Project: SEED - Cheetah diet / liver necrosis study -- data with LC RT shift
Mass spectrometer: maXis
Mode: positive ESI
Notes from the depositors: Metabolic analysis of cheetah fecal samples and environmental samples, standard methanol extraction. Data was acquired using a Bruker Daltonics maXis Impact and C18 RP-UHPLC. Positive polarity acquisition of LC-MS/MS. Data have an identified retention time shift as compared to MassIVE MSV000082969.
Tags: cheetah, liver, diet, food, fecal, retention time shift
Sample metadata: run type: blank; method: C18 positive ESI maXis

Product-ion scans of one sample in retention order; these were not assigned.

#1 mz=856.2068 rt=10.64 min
peak_mz = 856.2059,357.0685,355.0730,356.0693,358.0699,371.1047,223.0627,372.1057,299.0667,359.0331,374.0985,431.0901,301.0587,373.1007,300.0667,361.0316,281.0527,359.0663,225.0492,430.0884,267.0017,432.0811,448.1212,360.0300,149.0466,341.0218,287.0159,447.1212,267.9989,167.0556,151.0426,224.0677,240.0999,429.0957,285.0011,343.0122
RelativeIntensity = 1.000,0.715,0.493,0.363,0.275,0.192,0.172,0.164,0.158,0.145,0.144,0.141,0.130,0.130,0.129,0.124,0.121,0.111,0.109,0.108,0.097,0.088,0.088,0.084,0.083,0.082,0.079,0.075,0.074,0.071,0.065,0.065,0.059,0.059,0.058,0.057

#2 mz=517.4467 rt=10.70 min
peak_mz = 515.3904,137.0085,171.0149,121.0144,153.0028,475.3970,155.0202,391.3066,223.1163,477.4038,138.0083,206.1087,392.3167,457.3934,122.0166,115.9651,239.1165,476.3969,241.1100,205.1040,319.7879,118.9986,299.0623
RelativeIntensity = 1.000,0.331,0.320,0.267,0.258,0.186,0.120,0.093,0.078,0.071,0.070,0.058,0.056,0.056,0.050,0.050,0.046,0.046,0.044,0.044,0.042,0.040,0.040

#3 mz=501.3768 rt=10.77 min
peak_mz = 501.3758,121.0132,171.0131,153.0033,223.1205,137.0086,409.1103,499.3742,183.0506,391.3091
RelativeIntensity = 1.000,0.115,0.099,0.097,0.076,0.065,0.056,0.048,0.044,0.043

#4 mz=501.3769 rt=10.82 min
peak_mz = 501.3756,121.0126,499.3618,137.0082,149.0432,155.0214,138.0056,171.0117
RelativeIntensity = 1.000,0.164,0.123,0.071,0.058,0.056,0.055,0.050

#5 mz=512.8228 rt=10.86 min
peak_mz = 254.2495,282.2793,283.2827,255.2523,253.2662,318.7918,271.2735,299.3094,363.7921,310.3105,284.2874,226.2183,408.7868,272.2772,281.2939,381.8044,137.0081,300.3076,336.8045,256.2559,227.2200,121.0140,361.7890,155.0191,153.0033,409.7882,509.5803,426.8015,115.9644
RelativeIntensity = 1.000,0.913,0.416,0.351,0.194,0.166,0.163,0.160,0.157,0.130,0.119,0.110,0.107,0.102,0.098,0.095,0.087,0.087,0.080,0.077,0.074,0.073,0.058,0.057,0.054,0.053,0.050,0.045,0.041

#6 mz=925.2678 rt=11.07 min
peak_mz = 355.0699,371.1011,356.0708,359.0290,429.0891,299.0618,922.0097,357.0681,372.1015,281.0515,445.1209,341.0189,373.0987,223.0643,430.0906,285.0103,300.0622,431.0854,360.0323,446.1188,297.0811,361.0294,923.0098,343.0143,239.0968,225.0427,358.0712,282.0515,342.0163,415.0388,266.9984,167.0554,73.0466,503.1051,224.0651,301.0601
RelativeIntensity = 1.000,0.472,0.321,0.279,0.275,0.255,0.205,0.179,0.147,0.143,0.141,0.140,0.135,0.131,0.126,0.117,0.083,0.077,0.077,0.072,0.070,0.061,0.058,0.048,0.048,0.046,0.039,0.037,0.037,0.035,0.035,0.034,0.033,0.033,0.033,0.031

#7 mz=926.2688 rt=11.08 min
peak_mz = 355.0704,371.1011,356.0714,429.0887,359.0287,299.0611,357.0698,223.0639,341.0177,281.0512,285.0090,430.0900,445.1203,266.9990,372.1022,373.0970,360.0287,431.0871,300.0611,297.0814,301.0596,225.0441,149.0444,361.0291,342.0175,446.1207,282.0530,447.1170,358.0686,415.0376,224.0668,286.0110,239.0955,432.0876,923.0063,221.0858
RelativeIntensity = 1.000,0.363,0.338,0.309,0.280,0.238,0.186,0.180,0.150,0.143,0.139,0.131,0.126,0.107,0.106,0.100,0.093,0.086,0.082,0.076,0.071,0.063,0.062,0.059,0.053,0.053,0.048,0.048,0.047,0.046,0.044,0.044,0.041,0.040,0.039,0.037

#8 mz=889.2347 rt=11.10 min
peak_mz = 355.0707,429.0891,359.0264,341.0169,239.0957,299.0631,356.0704,225.0439,281.0486,357.0680,430.0887,285.0110,221.0844,300.0629,149.0453,360.0286,167.0551,207.0345,431.0897,415.0314,240.0945,282.0534,226.0436,361.0289,344.9792,266.9971,342.0262,223.0625,241.0922,301.0600,147.0653,343.0089,295.0978,400.9839
RelativeIntensity = 1.000,0.544,0.533,0.410,0.335,0.325,0.293,0.269,0.262,0.239,0.215,0.200,0.187,0.179,0.168,0.143,0.126,0.116,0.105,0.095,0.083,0.082,0.075,0.075,0.073,0.069,0.068,0.067,0.064,0.064,0.058,0.054,0.050,0.050

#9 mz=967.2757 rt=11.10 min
peak_mz = 355.0687,429.0890,359.0293,356.0721,299.0637,371.1021,341.0168,357.0697,445.1207,430.0858,431.0892,281.0519,372.1030,221.0840,239.0946,285.0084,300.0648,167.0555,147.0652,223.0641,361.0244,149.0476,360.0292,225.0434,343.0148,415.0384,446.1189,503.1073,373.0915,432.0780,297.0876,266.9992,207.0324,358.0781,447.1139,295.1013
RelativeIntensity = 1.000,0.619,0.443,0.441,0.424,0.403,0.306,0.278,0.271,0.245,0.237,0.221,0.210,0.172,0.134,0.131,0.119,0.117,0.112,0.110,0.102,0.099,0.097,0.096,0.093,0.089,0.085,0.085,0.081,0.076,0.055,0.052,0.051,0.050,0.049,0.048

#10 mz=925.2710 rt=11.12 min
peak_mz = 355.0691,371.1010,429.0885,356.0711,922.0076,359.0292,299.0625,372.1008,357.0701,285.0100,341.0157,223.0636,445.1191,430.0878,431.0869,281.0506,373.0952,297.0819,360.0293,266.9990,358.0695,923.0116,361.0248,446.1219,300.0631,149.0449,282.0489,224.0643,73.0473,298.0836,301.0634,415.0338,342.0184,447.1164,225.0468,283.0481
RelativeIntensity = 1.000,0.495,0.419,0.371,0.360,0.270,0.245,0.218,0.203,0.188,0.187,0.182,0.158,0.132,0.119,0.115,0.106,0.096,0.085,0.084,0.082,0.075,0.071,0.070,0.069,0.067,0.063,0.054,0.054,0.048,0.048,0.045,0.043,0.043,0.040,0.038

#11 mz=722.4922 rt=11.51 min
peak_mz = 685.4361,495.2688,686.4367,551.3300,607.3896,663.4576,664.4556,608.3945,496.2728,439.2041,552.3405,703.4475,609.4031,497.2775,117.9625
RelativeIntensity = 1.000,0.289,0.274,0.261,0.240,0.134,0.094,0.084,0.066,0.046,0.040,0.029,0.029,0.023,0.021

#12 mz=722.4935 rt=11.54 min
peak_mz = 685.4343,686.4390,607.3889,551.3251,495.2677,663.4583,496.2756,664.4599,439.2011,552.3315,608.3978,665.4570,683.1519
RelativeIntensity = 1.000,0.302,0.169,0.133,0.110,0.107,0.067,0.058,0.056,0.046,0.031,0.022,0.021

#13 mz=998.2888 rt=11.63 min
peak_mz = 355.0699,371.1005,429.0872,356.0706,359.0310,430.0912,223.0616,299.0622,372.1049,285.0103,297.0844,445.1179,341.0171,357.0665,281.0473,447.1177,373.0906,225.0448,374.0829,149.0405,360.0234,358.0726,446.1190,503.1085,431.0838,300.0594,298.0797,239.0994,224.0602
RelativeIntensity = 1.000,0.642,0.578,0.527,0.349,0.302,0.281,0.276,0.251,0.243,0.238,0.232,0.225,0.150,0.127,0.123,0.122,0.093,0.086,0.084,0.083,0.078,0.078,0.075,0.067,0.067,0.065,0.059,0.053

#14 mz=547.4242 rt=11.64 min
peak_mz = 545.4033,298.3398,123.1169,547.4265,199.0637
RelativeIntensity = 1.000,0.115,0.092,0.082,0.065

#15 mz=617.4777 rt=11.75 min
peak_mz = 559.5178,540.0068,560.5226,477.9892,558.0172,455.9885,475.9910,393.9747,615.5883,351.9563,413.9762,331.9508,561.5187,415.9739,117.9590,125.9896,274.9324,269.9351,496.0064,373.9682,289.9426,615.4392,494.0088,290.9324,416.9569,457.9925,333.9554,206.9745,247.9344,115.9660,291.9384,311.9407
RelativeIntensity = 1.000,0.663,0.448,0.330,0.260,0.183,0.174,0.164,0.133,0.132,0.089,0.077,0.077,0.074,0.070,0.068,0.068,0.068,0.066,0.059,0.056,0.046,0.040,0.039,0.034,0.034,0.032,0.032,0.032,0.031,0.031,0.030

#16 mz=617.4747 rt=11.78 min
peak_mz = 559.5173,540.0060,560.5188,455.9879,477.9861,475.9959,558.0132,615.5839,290.9272,415.9716,413.9770,393.9693,561.5270,274.9345,287.9468,353.9578,457.9911,350.9463,117.9614,125.9927,331.9553,351.9587,391.9781,416.9567,267.9362,289.9407,559.3509,115.9698,395.9593
RelativeIntensity = 1.000,0.718,0.285,0.214,0.211,0.187,0.172,0.146,0.121,0.119,0.114,0.102,0.087,0.064,0.061,0.061,0.060,0.054,0.053,0.049,0.049,0.048,0.047,0.042,0.041,0.040,0.038,0.036,0.036

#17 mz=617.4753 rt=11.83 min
peak_mz = 540.0053,559.5191,558.0137,477.9901,475.9949,615.5832,455.9891,560.5211,393.9726,331.9551,413.9734,125.9922,351.9597,457.9826,269.9421,373.9678,395.9693,290.9305,539.9515,291.9344,268.9872,494.0011,268.9220,311.9513,270.0079,319.1862,289.9418,333.9254
RelativeIntensity = 1.000,0.855,0.366,0.348,0.322,0.307,0.297,0.296,0.273,0.198,0.164,0.106,0.103,0.096,0.084,0.083,0.083,0.079,0.067,0.060,0.056,0.056,0.055,0.055,0.050,0.050,0.048,0.048

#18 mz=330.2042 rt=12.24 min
peak_mz = 165.1130,124.0868,148.0880,207.1244,166.1155,218.8703,230.1396,258.8634,149.0905,190.0966,200.8556,231.1264,166.8800,107.0587,217.8835,254.8751,168.8675,125.0719,210.8703,235.8939,250.8648,83.0591,220.8660,182.8705
RelativeIntensity = 1.000,0.814,0.363,0.274,0.219,0.215,0.208,0.146,0.106,0.087,0.083,0.071,0.068,0.063,0.063,0.062,0.061,0.059,0.058,0.056,0.055,0.052,0.048,0.047
